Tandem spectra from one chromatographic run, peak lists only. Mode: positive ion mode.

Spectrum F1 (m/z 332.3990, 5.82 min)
95.086 105
107.087 81
109.100 81
110.104 101
121.099 72
135.113 89
145.097 79
151.144 59
155.105 51
166.093 50
179.143 68
195.070 50
205.125 52
207.101 74
217.155 52
229.155 66
237.149 148
240.269 70
248.175 263
268.236 64
273.222 58
277.178 82
277.218 72
279.232 206
288.169 92
289.177 999
312.158 57
317.206 172

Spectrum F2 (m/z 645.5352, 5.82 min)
208.103 63
248.176 60
261.230 47
289.177 263
290.181 84
317.210 85
333.175 144
335.219 999
335.278 50
336.221 235
337.222 62
345.314 51
349.141 100
349.188 66
349.234 59
351.185 199
351.220 103
352.184 46
352.222 83
353.235 58
367.150 60
370.195 58
377.228 59
587.354 53
627.396 47
628.408 47
643.348 51
643.387 73

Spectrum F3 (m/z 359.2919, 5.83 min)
123.115 232
137.135 283
149.135 247
151.107 262
173.016 262
201.082 247
203.067 227
230.964 222
235.107 272
241.128 247
261.147 283
269.152 262
270.155 353
273.116 237
278.181 268
281.149 268
283.268 227
285.197 288
287.166 247
303.215 247
311.158 363
311.236 242
313.177 323
320.711 272
321.237 328
339.190 384
341.198 439
357.207 999

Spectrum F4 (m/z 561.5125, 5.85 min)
139.043 769
150.062 722
185.107 861
187.088 784
193.090 738
221.152 722
233.094 876
247.121 753
249.153 784
251.125 646
271.075 707
276.127 692
287.206 815
288.922 876
290.141 646
308.235 738
347.225 661
357.977 661
377.179 999
407.152 784
409.258 676
417.178 676
433.232 676
435.214 676
479.262 676
483.261 661
489.695 707
559.352 784

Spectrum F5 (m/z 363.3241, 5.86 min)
91.052 77
100.997 73
105.070 94
107.050 75
123.077 88
131.084 77
132.088 70
142.071 70
146.069 70
175.147 77
177.159 69
187.088 70
195.123 117
199.111 67
205.022 77
234.104 70
245.114 72
255.050 73
277.215 72
279.223 80
286.306 70
291.134 72
301.053 70
305.205 80
313.159 75
332.305 78
351.184 78
361.234 999

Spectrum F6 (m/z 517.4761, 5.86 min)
155.105 791
169.127 611
172.952 666
176.093 680
197.184 624
199.111 652
211.101 652
213.054 638
239.197 597
247.124 680
253.958 777
282.127 652
284.062 597
297.178 638
304.887 597
307.219 624
333.150 805
343.183 666
373.201 999
417.238 694
468.210 624
471.354 611
475.267 652
480.311 638
491.421 791
497.416 680
515.357 999
515.434 777

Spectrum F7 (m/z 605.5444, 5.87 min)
107.089 495
127.027 504
129.067 403
144.956 403
156.937 413
219.035 458
226.102 394
245.157 413
275.192 403
289.175 751
293.216 440
305.198 394
313.180 486
321.241 614
322.248 577
333.209 458
335.236 440
341.209 394
424.328 431
432.668 403
446.165 431
464.197 467
545.294 422
550.384 440
560.786 403
564.354 394
588.356 422
603.409 999

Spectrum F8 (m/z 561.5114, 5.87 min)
122.069 585
131.082 613
153.112 771
155.031 742
155.070 713
158.108 571
161.077 571
191.143 685
196.113 670
221.062 642
249.067 656
267.171 656
277.169 613
293.214 999
320.173 771
343.091 585
360.224 813
364.215 599
387.653 585
390.180 628
392.168 585
402.160 685
402.204 599
422.203 670
451.269 628
466.206 613
525.429 813
558.324 642

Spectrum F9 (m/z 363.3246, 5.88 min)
115.037 46
138.101 48
142.124 51
143.072 62
151.060 62
157.101 50
175.144 46
179.137 51
207.145 53
213.182 47
215.130 51
219.164 48
222.064 50
265.168 64
270.115 64
271.173 61
277.181 98
279.017 59
299.239 59
305.204 82
319.194 51
319.276 54
321.092 61
342.115 49
345.232 49
360.224 56
361.150 90
361.234 999

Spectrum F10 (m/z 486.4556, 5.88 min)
93.072 492
121.101 363
124.113 830
141.096 403
149.093 548
151.153 451
161.097 484
163.111 347
187.063 347
191.110 443
199.150 371
216.150 379
233.149 999
241.161 419
249.174 500
273.132 395
298.191 355
300.114 371
310.180 379
330.169 443
334.652 443
353.156 403
355.692 371
364.276 443
377.720 484
399.702 363
425.800 379
468.334 628

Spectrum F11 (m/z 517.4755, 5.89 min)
125.059 686
152.072 597
155.068 776
187.072 880
190.096 686
207.202 626
210.123 716
245.157 671
274.103 612
284.122 626
289.162 686
313.173 612
333.156 626
335.173 999
352.102 612
354.226 746
363.202 746
386.706 626
403.214 641
405.150 656
424.197 626
437.179 671
441.165 626
461.193 731
493.121 716
498.993 746
501.271 641
515.285 910

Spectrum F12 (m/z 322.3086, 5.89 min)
95.085 687
105.068 351
119.083 382
123.122 468
147.114 663
153.126 328
159.080 351
159.118 437
160.128 335
161.092 421
177.135 328
179.124 359
179.143 343
188.145 351
193.156 351
207.095 983
207.136 382
219.194 343
223.061 421
223.977 343
242.278 351
277.099 414
277.217 881
280.235 343
285.220 343
303.228 999
307.257 414
320.256 359

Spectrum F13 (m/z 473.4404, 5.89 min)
163.113 384
165.058 376
167.009 424
167.071 456
169.016 400
172.121 400
173.108 344
175.110 336
185.044 448
189.129 376
236.068 344
238.075 336
270.115 328
277.165 328
278.110 352
287.037 328
323.242 440
331.138 344
357.100 408
365.230 336
407.119 400
422.735 408
429.298 408
436.289 336
440.363 376
459.280 336
471.200 384
471.315 999

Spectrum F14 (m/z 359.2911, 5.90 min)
91.052 393
125.101 426
127.076 442
137.097 360
143.065 385
156.093 401
165.084 368
165.155 385
190.102 385
212.126 565
217.145 377
218.138 368
220.140 418
227.187 377
228.869 549
239.141 368
245.173 459
248.894 418
261.223 426
265.254 704
271.166 442
273.142 385
276.216 459
313.178 639
323.256 491
327.769 401
343.220 442
357.203 999

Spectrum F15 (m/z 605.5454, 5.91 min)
107.083 420
109.102 485
183.155 411
192.074 429
217.125 476
255.114 457
257.142 402
291.199 485
295.103 429
296.246 485
305.214 663
306.211 495
314.191 420
324.069 439
338.292 411
345.259 439
352.140 420
363.256 411
375.223 467
392.247 411
421.194 999
444.113 448
444.692 504
445.355 457
483.200 448
529.272 420
603.294 551
603.405 579

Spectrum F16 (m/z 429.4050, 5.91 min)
104.041 359
105.066 395
121.070 386
143.015 386
178.034 386
179.007 543
224.928 386
235.204 701
236.179 500
253.195 342
261.130 438
271.134 395
299.240 351
306.174 377
307.174 368
365.200 386
367.184 412
369.307 429
371.221 351
381.221 351
384.116 368
396.289 386
409.162 377
412.325 447
425.744 351
427.157 465
427.241 649
427.308 999

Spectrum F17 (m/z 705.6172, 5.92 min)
108.086 623
118.042 666
133.097 608
181.068 623
181.087 926
206.038 637
216.100 782
219.168 666
265.068 651
278.224 709
290.114 883
308.172 709
317.179 637
329.183 680
364.231 738
365.291 651
379.149 666
380.211 651
391.306 709
396.241 695
495.351 666
497.319 637
554.121 825
591.871 666
616.228 695
663.082 695
674.918 651
702.314 999

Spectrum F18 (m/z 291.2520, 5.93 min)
123.084 517
127.114 670
131.992 623
135.120 529
140.105 470
142.121 470
150.028 587
150.096 658
159.128 493
160.133 846
163.151 540
186.995 482
192.999 529
195.008 623
209.082 493
217.750 670
233.152 587
236.139 505
243.037 552
253.087 529
257.142 540
257.190 999
273.219 540
275.197 870
285.136 493
289.126 681
289.182 540
289.216 646

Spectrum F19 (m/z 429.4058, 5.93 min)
132.984 917
133.103 884
137.044 737
145.107 721
154.096 721
174.098 737
181.065 688
185.096 704
202.042 901
221.137 819
235.067 704
257.190 917
282.331 803
291.199 933
299.205 884
301.177 803
317.228 868
318.949 950
319.195 770
326.250 851
343.239 721
351.098 770
381.675 770
382.270 704
383.337 737
411.330 999
427.195 917
427.243 819

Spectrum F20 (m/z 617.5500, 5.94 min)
141.091 175
183.106 187
189.091 237
208.151 191
214.153 191
255.133 179
277.133 212
310.233 183
317.209 512
318.210 296
321.242 999
322.116 183
322.240 341
327.240 183
345.251 204
351.233 183
401.040 179
411.209 187
438.699 216
447.183 212
481.342 196
498.096 208
537.249 183
547.187 179
578.166 183
579.213 183
614.321 229
615.292 221

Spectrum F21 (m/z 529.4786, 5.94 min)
97.061 677
109.027 830
121.099 796
122.989 796
173.128 627
176.987 711
205.088 728
217.145 914
221.148 830
230.003 711
248.208 813
262.034 728
265.084 779
283.177 779
317.118 999
332.164 745
354.284 762
365.128 694
409.186 694
413.196 813
419.249 745
429.331 779
437.129 779
453.330 711
512.359 762
517.781 677
524.312 643
527.335 999

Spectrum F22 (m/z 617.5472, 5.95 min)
148.079 180
163.109 167
166.092 148
181.095 214
183.044 189
187.045 148
261.144 158
269.066 180
303.113 151
317.208 520
319.189 180
321.240 999
322.243 217
327.189 151
343.223 255
346.164 161
348.263 154
351.143 161
373.170 151
403.246 180
434.346 173
444.808 158
490.336 205
535.731 167
598.335 233
599.314 151
602.484 154
615.310 211

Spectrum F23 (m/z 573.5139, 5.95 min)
109.104 677
115.041 693
149.094 709
151.055 774
198.017 725
204.114 644
209.992 661
235.204 725
254.148 661
269.177 725
275.115 693
279.236 774
305.213 838
307.173 999
321.134 693
366.265 677
401.286 805
405.114 854
409.076 677
410.176 838
436.696 822
461.261 934
477.268 725
477.364 790
533.266 677
535.432 661
554.489 677
570.287 774

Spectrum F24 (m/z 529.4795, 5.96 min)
107.082 484
137.055 433
157.126 495
161.137 464
169.096 464
225.080 412
235.204 443
256.131 422
257.135 453
275.049 484
301.042 474
307.103 484
321.246 567
323.106 402
331.203 556
338.210 639
365.055 422
411.002 433
429.025 433
454.126 422
475.362 422
495.273 597
497.811 567
501.239 453
511.268 515
515.334 484
526.289 453
527.295 999

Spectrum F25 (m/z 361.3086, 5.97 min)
101.003 121
131.086 101
143.086 95
144.087 99
151.957 132
153.129 95
159.118 101
171.112 101
201.030 95
203.104 99
203.152 108
246.183 92
263.156 125
269.207 106
277.145 101
293.213 90
295.133 90
300.221 92
316.197 97
318.057 119
318.199 101
325.273 97
328.193 95
340.164 99
345.184 95
347.161 92
359.218 999
359.805 92

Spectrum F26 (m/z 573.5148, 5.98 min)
91.054 891
135.080 676
149.018 676
181.124 876
193.043 784
205.079 661
224.865 661
252.950 630
269.204 999
277.089 814
293.147 676
324.133 861
359.227 891
402.778 630
410.381 784
435.292 753
444.120 630
449.516 630
451.258 876
454.050 630
479.248 707
512.172 661
553.448 830
570.686 630
571.281 799
571.323 630
571.357 676
571.847 906

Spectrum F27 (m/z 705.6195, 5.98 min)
155.075 613
159.120 639
169.031 573
208.139 733
214.147 759
237.115 666
256.087 626
262.111 599
275.204 879
303.151 586
338.130 652
355.183 999
363.253 972
371.239 679
372.229 986
387.258 586
405.271 573
423.148 613
431.319 613
434.316 679
445.194 586
461.273 599
479.344 599
480.194 719
491.315 613
494.690 613
646.892 626
703.447 613

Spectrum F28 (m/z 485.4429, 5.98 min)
105.068 766
139.056 833
149.098 699
163.118 833
166.087 833
171.120 749
173.098 749
185.095 783
267.099 716
277.212 733
297.143 766
299.253 683
302.165 999
317.178 866
319.222 849
339.148 833
355.136 766
375.199 699
389.210 683
396.264 699
404.189 699
409.064 799
418.120 683
419.749 899
443.157 733
452.779 849
461.791 816
482.293 716

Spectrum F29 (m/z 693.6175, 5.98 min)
125.056 639
177.039 653
225.217 625
243.099 625
259.137 611
280.131 680
302.210 611
307.264 639
309.168 611
311.229 625
318.995 750
333.808 639
337.234 639
338.016 611
341.026 625
341.265 763
353.110 763
361.195 639
373.070 763
375.199 611
383.176 625
406.268 639
411.208 666
422.199 930
523.419 805
587.256 708
652.288 653
690.451 999

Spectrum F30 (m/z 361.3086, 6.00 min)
137.128 177
157.107 223
161.135 253
163.004 190
185.093 198
190.195 223
209.137 261
219.156 190
229.152 185
231.148 181
232.111 215
236.120 211
246.068 185
250.086 215
255.219 190
264.167 181
275.198 206
279.237 211
293.211 185
303.148 177
308.067 211
315.198 190
317.129 185
343.169 185
345.317 202
347.087 219
359.145 358
359.219 999

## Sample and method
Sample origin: Cyanobacteria
Instrument: maXis
Preparation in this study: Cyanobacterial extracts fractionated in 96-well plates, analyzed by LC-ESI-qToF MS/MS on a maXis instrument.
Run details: method: LC-ESI-qToF MS/MS, maXis
Study: Cyanobacteria
